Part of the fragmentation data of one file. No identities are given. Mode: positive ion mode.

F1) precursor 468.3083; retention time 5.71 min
468.3083|100

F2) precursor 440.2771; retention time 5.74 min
58.0652|100
285.2425|46
422.2667|12
440.2769|72

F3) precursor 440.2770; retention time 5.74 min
440.2770|100

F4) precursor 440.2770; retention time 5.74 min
58.0652|100
285.2424|20

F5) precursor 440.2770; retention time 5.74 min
58.0652|100
285.2423|20

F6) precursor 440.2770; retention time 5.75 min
58.0651|100
285.2424|47
440.2764|75

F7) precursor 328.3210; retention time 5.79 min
328.3210|100

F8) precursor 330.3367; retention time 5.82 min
330.3367|100

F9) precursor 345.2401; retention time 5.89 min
345.2401|100

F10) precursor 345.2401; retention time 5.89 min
345.2408|100

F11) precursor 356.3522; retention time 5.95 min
88.0757|3
356.3525|100

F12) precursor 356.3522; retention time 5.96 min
356.3522|100

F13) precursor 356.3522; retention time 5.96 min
338.3422|3
356.3526|100

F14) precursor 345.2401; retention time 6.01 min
345.2401|100

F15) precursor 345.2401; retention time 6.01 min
345.2403|100

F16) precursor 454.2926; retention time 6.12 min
454.2926|100

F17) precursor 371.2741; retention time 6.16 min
371.2742|100

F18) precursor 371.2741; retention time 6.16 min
69.0699|23
70.0499|16
107.0655|13
116.0828|16
117.0587|22
163.0918|16
353.2639|15
371.2744|100

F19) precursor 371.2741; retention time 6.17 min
69.0699|4
107.0654|4
117.0588|4
163.0916|10
353.2638|11
371.2743|100

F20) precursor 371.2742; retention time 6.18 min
69.0699|4
107.0654|4
117.0588|4
163.0918|9
353.2640|9
371.2745|100

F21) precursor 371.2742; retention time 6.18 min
353.2636|13
371.2742|100

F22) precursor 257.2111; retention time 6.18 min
257.2111|100

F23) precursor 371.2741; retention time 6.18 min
163.0917|11
353.2639|13
371.2744|100

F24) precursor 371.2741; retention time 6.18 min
60.0566|11
69.0699|24
70.0499|16
107.0655|13
116.0829|15
117.0588|20
163.0917|16
353.2643|16
371.2744|100

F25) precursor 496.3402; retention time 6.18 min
496.3401|100

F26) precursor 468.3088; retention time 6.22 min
313.2739|100
468.3066|31

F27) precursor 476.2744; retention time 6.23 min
476.2744|100

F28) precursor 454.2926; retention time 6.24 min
313.2737|100
454.2877|80

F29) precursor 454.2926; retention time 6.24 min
313.2740|100
454.2902|80

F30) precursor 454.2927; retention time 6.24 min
313.2739|100
454.2874|77

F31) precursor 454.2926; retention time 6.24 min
313.2739|100
454.2871|70

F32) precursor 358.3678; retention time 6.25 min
88.0757|19
358.3680|100

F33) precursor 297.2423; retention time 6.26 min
109.1012|98
279.2318|100

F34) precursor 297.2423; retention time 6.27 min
109.1012|92
279.2317|100

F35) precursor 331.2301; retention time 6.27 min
331.2301|100

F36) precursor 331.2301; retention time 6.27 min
87.0263|27
295.2089|51
313.2197|100
331.2281|62

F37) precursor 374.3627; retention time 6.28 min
374.3626|100

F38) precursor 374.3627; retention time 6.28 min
88.0756|42
374.3626|100

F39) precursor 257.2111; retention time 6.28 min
257.2111|100

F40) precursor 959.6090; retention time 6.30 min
959.6090|100

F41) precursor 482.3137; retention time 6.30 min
339.2889|3
440.4095|13
441.4129|3
480.3082|100
482.3137|4

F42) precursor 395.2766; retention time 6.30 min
339.2890|27
395.2766|100

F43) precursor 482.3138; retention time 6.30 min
339.2894|26
340.2931|25
341.2958|100
482.3147|22

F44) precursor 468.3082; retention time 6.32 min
468.3082|100

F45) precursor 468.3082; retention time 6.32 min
57.0699|4
58.0652|100
76.0757|4
313.2740|22
468.3061|6

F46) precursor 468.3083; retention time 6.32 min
58.0652|100
76.0757|9
313.2739|48
450.2970|15
468.3079|96

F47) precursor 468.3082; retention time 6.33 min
58.0652|100
76.0756|8
313.2738|44
450.2973|14
468.3078|85

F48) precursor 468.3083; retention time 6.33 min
58.0652|100
76.0757|8
313.2739|48
450.2976|13
468.3080|96

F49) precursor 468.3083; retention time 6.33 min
58.0652|100
76.0757|9
313.2738|46
450.2977|12
468.3077|91

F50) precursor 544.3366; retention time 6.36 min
544.3369|100

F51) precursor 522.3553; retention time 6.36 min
522.3553|100

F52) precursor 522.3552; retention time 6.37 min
184.0735|100
522.3552|55

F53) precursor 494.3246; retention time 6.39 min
339.2893|100
494.3241|24

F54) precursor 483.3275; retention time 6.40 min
482.3206|100
483.3260|23

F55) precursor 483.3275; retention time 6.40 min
72.0808|100
73.0841|20
314.2769|19

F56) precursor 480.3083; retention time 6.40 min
339.2894|100

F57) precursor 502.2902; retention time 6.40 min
459.2483|45
502.2900|100

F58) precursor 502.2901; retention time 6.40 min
459.2484|100
502.2901|62

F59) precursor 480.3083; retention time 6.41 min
339.2893|100
480.3069|87

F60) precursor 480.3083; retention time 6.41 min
339.2893|97
480.3071|100

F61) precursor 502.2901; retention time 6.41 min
459.2483|46
502.2900|100

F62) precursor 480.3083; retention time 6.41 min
339.2892|100
480.3076|97

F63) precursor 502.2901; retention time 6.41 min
459.2480|48
502.2895|100

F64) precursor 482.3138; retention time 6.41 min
480.3083|100
482.3125|4

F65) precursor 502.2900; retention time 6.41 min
459.2482|100
502.2897|68

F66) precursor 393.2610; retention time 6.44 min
393.2612|100

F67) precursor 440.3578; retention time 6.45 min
440.3578|100

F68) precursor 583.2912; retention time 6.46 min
440.3578|7
583.2913|100

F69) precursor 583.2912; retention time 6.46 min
506.2674|2
524.2774|1
553.2809|4
565.2798|2
583.2917|100

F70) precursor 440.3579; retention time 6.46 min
59.0492|100
423.3311|57

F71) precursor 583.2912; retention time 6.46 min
506.2668|2
524.2779|1
553.2808|4
565.2797|2
583.2914|100

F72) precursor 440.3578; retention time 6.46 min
59.0492|100
423.3314|62

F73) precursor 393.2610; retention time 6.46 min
393.2614|100

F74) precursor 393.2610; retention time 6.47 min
393.2611|100

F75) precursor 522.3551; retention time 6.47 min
184.0734|100
522.3557|67

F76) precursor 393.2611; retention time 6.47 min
393.2613|100

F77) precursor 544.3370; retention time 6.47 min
544.3370|100

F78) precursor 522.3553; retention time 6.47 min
522.3553|100

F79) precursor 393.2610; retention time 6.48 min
393.2612|100

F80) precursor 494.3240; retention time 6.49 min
494.3239|100

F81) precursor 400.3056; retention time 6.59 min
400.3056|100

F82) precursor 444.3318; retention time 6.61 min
444.3318|100

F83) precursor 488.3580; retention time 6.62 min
488.3580|100

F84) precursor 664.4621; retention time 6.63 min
170.0577|26
184.0734|63
495.4406|100
523.4713|64

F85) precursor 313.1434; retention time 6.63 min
313.1434|100

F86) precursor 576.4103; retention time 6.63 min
576.4103|100

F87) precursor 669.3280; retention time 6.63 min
87.0452|10
565.2808|27
583.2912|40
669.3265|100

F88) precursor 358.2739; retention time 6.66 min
358.2763|99
358.3666|100

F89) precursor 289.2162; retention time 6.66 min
289.2162|100

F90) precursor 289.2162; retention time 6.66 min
147.1169|41
289.2164|100

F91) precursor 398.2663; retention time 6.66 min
289.2161|26
358.2739|100
359.2774|25
360.2807|3
398.2664|49

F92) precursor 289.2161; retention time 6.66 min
289.2162|100

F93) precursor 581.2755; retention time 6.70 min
420.2311|6
421.2387|7
463.2501|8
479.2437|22
480.2512|11
493.2228|10
522.2621|10
539.2650|17
581.2756|100

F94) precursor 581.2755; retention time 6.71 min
64.5866|5
522.2620|2
539.2647|7
581.2756|100

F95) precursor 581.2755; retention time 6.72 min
421.2386|6
463.2500|7
479.2439|19
480.2513|10
493.2224|8
522.2628|9
539.2651|15
581.2756|100

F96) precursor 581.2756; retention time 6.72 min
64.5866|5
522.2630|2
539.2651|7
581.2759|100

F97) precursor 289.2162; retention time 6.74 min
289.2162|100

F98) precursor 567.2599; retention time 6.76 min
407.2230|7
421.2390|12
449.2325|9
451.2125|9
465.2282|8
479.2325|11
480.2525|14
508.2449|12
539.2645|11
567.2595|100

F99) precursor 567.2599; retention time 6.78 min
63.0293|5
508.2458|2
539.2646|6
567.2597|100

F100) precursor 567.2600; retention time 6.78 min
279.2318|62
280.2352|13
284.1337|5
297.2424|100
298.2458|20
299.2487|2
319.2244|54
320.2278|10
567.2599|44

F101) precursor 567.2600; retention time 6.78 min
63.0293|5
480.2521|1
508.2453|2
539.2648|6
567.2599|100

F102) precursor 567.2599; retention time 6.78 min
63.0293|5
508.2466|3
539.2653|5
567.2601|100

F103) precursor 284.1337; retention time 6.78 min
284.1337|100

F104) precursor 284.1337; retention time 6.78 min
243.1203|63
254.1226|100
266.1230|69
284.1325|69

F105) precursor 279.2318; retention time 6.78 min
279.2318|100

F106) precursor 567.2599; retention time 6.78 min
63.0292|5
508.2458|3
539.2651|7
567.2598|100

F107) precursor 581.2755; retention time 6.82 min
420.2314|6
421.2388|8
463.2500|8
479.2438|22
480.2512|13
493.2216|8
522.2618|10
539.2647|18
581.2751|100

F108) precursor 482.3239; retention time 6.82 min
482.3239|100

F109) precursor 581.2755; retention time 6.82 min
64.5866|5
522.2617|2
539.2649|7
581.2758|100

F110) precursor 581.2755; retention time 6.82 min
482.3240|100
483.3274|27
484.3298|5
581.2756|12

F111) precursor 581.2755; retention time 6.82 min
64.5866|5
522.2617|2
539.2650|8
581.2756|100

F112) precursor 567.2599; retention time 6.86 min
421.2389|9
479.2326|9
480.2522|12
508.2446|9
539.2653|9
567.2595|100

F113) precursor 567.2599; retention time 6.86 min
480.2527|13
567.2587|100

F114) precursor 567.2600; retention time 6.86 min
567.2600|100

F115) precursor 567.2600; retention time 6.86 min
63.0292|5
508.2453|3
539.2651|5
567.2597|100

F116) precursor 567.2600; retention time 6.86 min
63.0292|5
539.2652|6
567.2590|100

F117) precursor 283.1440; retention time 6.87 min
217.1041|24
219.1386|38
232.1282|100
239.1362|37
253.1345|27

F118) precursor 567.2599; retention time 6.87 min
63.0292|5
539.2653|6
567.2596|100
